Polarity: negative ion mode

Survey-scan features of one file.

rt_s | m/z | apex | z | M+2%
893 | 197.813 | 1.0e1 | - | -
894 | 135.900 | 1.5e1 | - | -
894 | 153.876 | 8.1e0 | - | -
894 | 161.873 | 8.0e0 | - | -
894 | 142.941 | 7.1e0 | - | -
894 | 174.861 | 2.9e1 | - | -
895 | 667.555 | 7.1e0 | - | -
896 | 144.926 | 3.6e1 | - | -
896 | 234.827 | 1.5e1 | - | -
896 | 215.862 | 8.1e0 | - | -
897 | 200.862 | 3.6e1 | - | -
897 | 705.459 | 2.8e1 | - | -
897 | 719.551 | 8.9e0 | - | -
898 | 183.858 | 1.1e1 | - | -
898 | 132.874 | 1.0e1 | - | -
899 | 293.183 | 3.0e1 | - | -
899 | 201.855 | 1.9e1 | - | -
899 | 197.857 | 1.3e1 | - | -
899 | 135.903 | 1.5e1 | - | -
900 | 683.481 | 1.9e1 | - | -
900 | 217.858 | 1.2e1 | - | -
900 | 145.930 | 1.2e1 | - | -
900 | 683.627 | 7.1e0 | - | -
901 | 101.932 | 2.6e1 | - | -
901 | 118.927 | 1.4e1 | - | -
901 | 112.987 | 2.3e1 | - | -
902 | 102.932 | 1.3e1 | - | -
902 | 339.203 | 1.1e1 | - | -
902 | 137.010 | 9.1e0 | - | -
903 | 190.859 | 1.1e1 | - | -
903 | 710.501 | 9.1e0 | - | -
903 | 293.182 | 4.3e1 | - | -
903 | 216.857 | 3.5e1 | - | -
903 | 174.871 | 2.4e1 | - | -
904 | 114.939 | 3.2e1 | - | -
904 | 925.230 | 1.3e1 | - | -
904 | 197.860 | 1.1e1 | - | -
904 | 492.109 | 9.1e0 | - | -
905 | 132.871 | 8.6e0 | - | -
905 | 325.188 | 4.3e1 | - | -
906 | 485.288 | 3.1e1 | - | -
906 | 170.833 | 1.9e1 | - | -
906 | 421.233 | 1.8e1 | - | -
906 | 707.474 | 2.6e1 | 1 | -
907 | 144.927 | 3.6e1 | - | -
907 | 216.855 | 3.4e1 | - | -
907 | 407.273 | 1.6e1 | - | -
907 | 101.931 | 3.1e1 | - | -
907 | 125.901 | 1.3e1 | - | -
908 | 184.872 | 1.5e1 | - | -
909 | 192.838 | 1.0e1 | - | -
909 | 123.905 | 1.4e1 | - | -
910 | 925.243 | 1.5e1 | - | -
910 | 433.330 | 9.1e0 | - | -
910 | 207.836 | 7.1e0 | - | -
910 | 210.830 | 1.7e1 | - | -
911 | 713.202 | 1.7e1 | - | -
911 | 234.831 | 1.5e1 | - | -
911 | 135.900 | 1.3e1 | - | -
911 | 213.860 | 8.1e0 | - | -
911 | 742.471 | 6.1e0 | - | -
912 | 374.720 | 1.6e1 | - | -
912 | 283.788 | 1.6e1 | - | -
912 | 263.160 | 1.1e1 | - | -
912 | 169.878 | 1.1e1 | - | -
913 | 112.984 | 2.3e1 | - | -
913 | 492.105 | 1.0e1 | - | -
913 | 293.179 | 4.2e1 | - | -
913 | 112.990 | 2.5e1 | - | -
913 | 706.467 | 1.8e1 | - | -
913 | 407.274 | 1.1e1 | - | -
914 | 136.894 | 4.0e1 | - | -
914 | 741.523 | 1.2e1 | - | -
914 | 183.858 | 1.2e1 | - | -
915 | 113.927 | 3.0e1 | - | -
915 | 174.867 | 2.6e1 | - | -
915 | 208.824 | 1.8e1 | - | -
916 | 421.230 | 2.3e1 | - | -
916 | 135.900 | 1.2e1 | - | -
916 | 170.835 | 1.6e1 | - | -
917 | 114.934 | 4.3e1 | - | -
917 | 681.449 | 1.9e1 | - | -
917 | 308.754 | 2.1e1 | - | -
917 | 154.947 | 7.4e0 | - | -
918 | 197.860 | 1.6e1 | - | -
918 | 263.161 | 1.1e1 | - | -
918 | 135.895 | 1.0e1 | - | -
919 | 406.277 | 2.9e1 | - | -
919 | 172.867 | 1.2e1 | - | -
920 | 125.929 | 4.4e1 | - | -
920 | 141.924 | 1.3e1 | - | -
920 | 714.508 | 1.1e1 | - | -
920 | 123.909 | 1.0e1 | - | -
921 | 135.902 | 1.5e1 | - | -
921 | 145.925 | 1.4e1 | - | -
921 | 712.519 | 1.1e1 | - | -
921 | 641.420 | 9.1e0 | - | -
921 | 274.790 | 4.0e1 | - | -
921 | 457.318 | 3.1e1 | - | -
921 | 162.846 | 6.1e0 | - | -
